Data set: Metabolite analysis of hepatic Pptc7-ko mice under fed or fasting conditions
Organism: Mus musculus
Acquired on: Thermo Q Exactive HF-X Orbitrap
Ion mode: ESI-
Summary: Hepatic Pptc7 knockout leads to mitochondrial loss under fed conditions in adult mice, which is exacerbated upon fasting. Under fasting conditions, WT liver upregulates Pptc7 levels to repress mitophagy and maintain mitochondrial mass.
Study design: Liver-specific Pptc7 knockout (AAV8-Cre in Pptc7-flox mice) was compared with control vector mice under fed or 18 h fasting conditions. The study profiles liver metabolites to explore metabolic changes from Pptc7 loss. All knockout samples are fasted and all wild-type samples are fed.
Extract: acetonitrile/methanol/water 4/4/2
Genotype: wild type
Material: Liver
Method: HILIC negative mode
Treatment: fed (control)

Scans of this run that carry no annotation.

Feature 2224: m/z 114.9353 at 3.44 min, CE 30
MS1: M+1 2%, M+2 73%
(114.9354 1000)
(71.0492 31)
(97.0284 6)
(97.9303 5)

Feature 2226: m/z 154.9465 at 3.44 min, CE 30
(59.0128 1000)
(154.9465 233)
(58.9835 28)

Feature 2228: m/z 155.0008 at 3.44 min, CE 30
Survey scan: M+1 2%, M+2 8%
(59.0127 1000)

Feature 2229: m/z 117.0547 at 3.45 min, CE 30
(99.9248 1000)
(59.0127 285)
(117.0547 231)
(71.0491 157)
(73.0283 78)

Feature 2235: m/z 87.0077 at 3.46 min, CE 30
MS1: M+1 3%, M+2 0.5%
(87.0077 1000)
(59.0127 70)
(77.5107 38)
(62.1624 32)
(65.9662 31)
(51.2151 30)
(65.1274 27)

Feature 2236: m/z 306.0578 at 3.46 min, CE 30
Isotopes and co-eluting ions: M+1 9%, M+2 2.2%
(61.9872 1000)

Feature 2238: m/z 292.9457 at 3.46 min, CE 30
(274.8807 1000)
(232.9243 209)

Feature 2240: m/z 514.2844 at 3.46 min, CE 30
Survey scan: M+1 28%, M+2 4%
(514.2841 1000)

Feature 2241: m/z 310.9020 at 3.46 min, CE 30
(274.8808 1000)
(292.8914 562)

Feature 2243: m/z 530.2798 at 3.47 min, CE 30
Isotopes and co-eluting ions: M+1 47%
(530.2794 1000)
(235.9834 53)
(85.8841 53)
(413.8244 49)
(121.1092 45)
(299.7909 44)
(119.1490 43)
(325.2079 39)
(127.8686 39)
(409.4393 38)
(153.9526 38)
(398.1441 38)
(345.3868 37)
(324.0309 35)
(337.9683 35)
(106.9852 34)
(115.8411 34)
(102.0228 34)

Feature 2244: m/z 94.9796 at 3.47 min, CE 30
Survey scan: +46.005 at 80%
(76.9690 1000)
(94.9797 698)
(79.9563 85)

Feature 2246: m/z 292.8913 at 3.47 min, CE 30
(274.8809 1000)
(292.8914 232)
(232.9244 218)

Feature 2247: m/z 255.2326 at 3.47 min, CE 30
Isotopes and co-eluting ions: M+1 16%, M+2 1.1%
(255.2328 1000)
(172.9572 139)
(154.9465 138)
(175.0240 38)
(61.9872 20)
(194.9394 18)
(176.9288 11)
(212.0824 6)
(236.8965 6)

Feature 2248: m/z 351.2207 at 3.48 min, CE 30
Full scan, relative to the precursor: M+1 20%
(255.2328 1000)
(351.2176 403)
(273.1950 120)
(137.0347 117)
(332.8450 85)
(269.2484 74)
(292.8917 65)
(274.8812 56)
(269.2122 54)
(314.8739 25)
(61.9872 23)
(133.0133 21)
(180.9689 20)

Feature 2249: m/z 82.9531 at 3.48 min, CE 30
(82.9531 1000)
(66.9581 37)

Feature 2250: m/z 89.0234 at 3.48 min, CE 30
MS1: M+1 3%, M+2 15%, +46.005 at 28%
(89.0234 1000)
(71.0128 25)
(87.0077 24)
(62.0025 9)

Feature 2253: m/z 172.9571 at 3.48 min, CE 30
(154.9465 1000)
(172.9572 144)

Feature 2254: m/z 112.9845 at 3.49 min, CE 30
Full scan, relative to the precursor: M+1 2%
(68.9947 1000)
(112.9845 87)
(85.0284 26)

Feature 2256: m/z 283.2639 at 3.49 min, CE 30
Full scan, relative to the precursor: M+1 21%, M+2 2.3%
(283.2642 1000)
(154.9467 8)
(172.9571 6)

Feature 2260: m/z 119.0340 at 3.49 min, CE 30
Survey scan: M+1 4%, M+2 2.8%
(79.9562 1000)
(85.8907 144)
(111.8547 139)
(106.1079 119)
(99.0544 118)
(103.9178 115)

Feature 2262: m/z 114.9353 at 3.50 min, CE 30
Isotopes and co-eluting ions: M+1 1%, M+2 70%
(114.9353 1000)
(71.0491 50)
(97.0285 7)
(97.9302 6)

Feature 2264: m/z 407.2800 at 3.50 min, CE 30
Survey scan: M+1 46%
(407.2802 1000)
(137.0347 109)
(282.0053 38)
(215.0047 29)
(243.0620 23)
(325.0098 20)
(336.8549 16)
(265.0445 16)
(61.9873 15)
(227.8645 13)
(300.0565 11)
(389.2543 11)
(260.0227 10)
(227.8509 10)
(154.9471 9)
(115.9308 7)
(181.9529 7)
(344.2557 7)
(83.9342 7)
(69.9116 6)
(56.0667 6)

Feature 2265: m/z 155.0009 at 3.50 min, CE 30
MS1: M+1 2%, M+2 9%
(59.0128 1000)

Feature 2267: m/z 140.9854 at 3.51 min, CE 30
(140.9854 1000)
(59.0127 943)
(96.9591 309)
(50.8978 44)
(122.8775 42)
(92.9612 41)
(61.0488 40)
(95.1334 38)
(114.0435 36)

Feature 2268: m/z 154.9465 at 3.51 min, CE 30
(59.0127 1000)
(154.9465 249)

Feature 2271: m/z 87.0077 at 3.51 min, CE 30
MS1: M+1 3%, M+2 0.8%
(87.0078 1000)
(74.6090 45)
(56.7881 35)
(56.9204 30)

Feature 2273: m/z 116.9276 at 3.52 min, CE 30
(116.9277 1000)
(99.9248 110)
(59.0127 20)
(71.0491 14)
(73.0284 11)

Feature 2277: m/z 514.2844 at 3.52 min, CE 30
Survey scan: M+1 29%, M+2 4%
(514.2842 1000)
(513.5311 5)

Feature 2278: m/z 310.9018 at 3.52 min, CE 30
(274.8810 1000)
(292.8915 555)

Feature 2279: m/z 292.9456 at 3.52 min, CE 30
(274.8808 1000)
(232.9244 216)
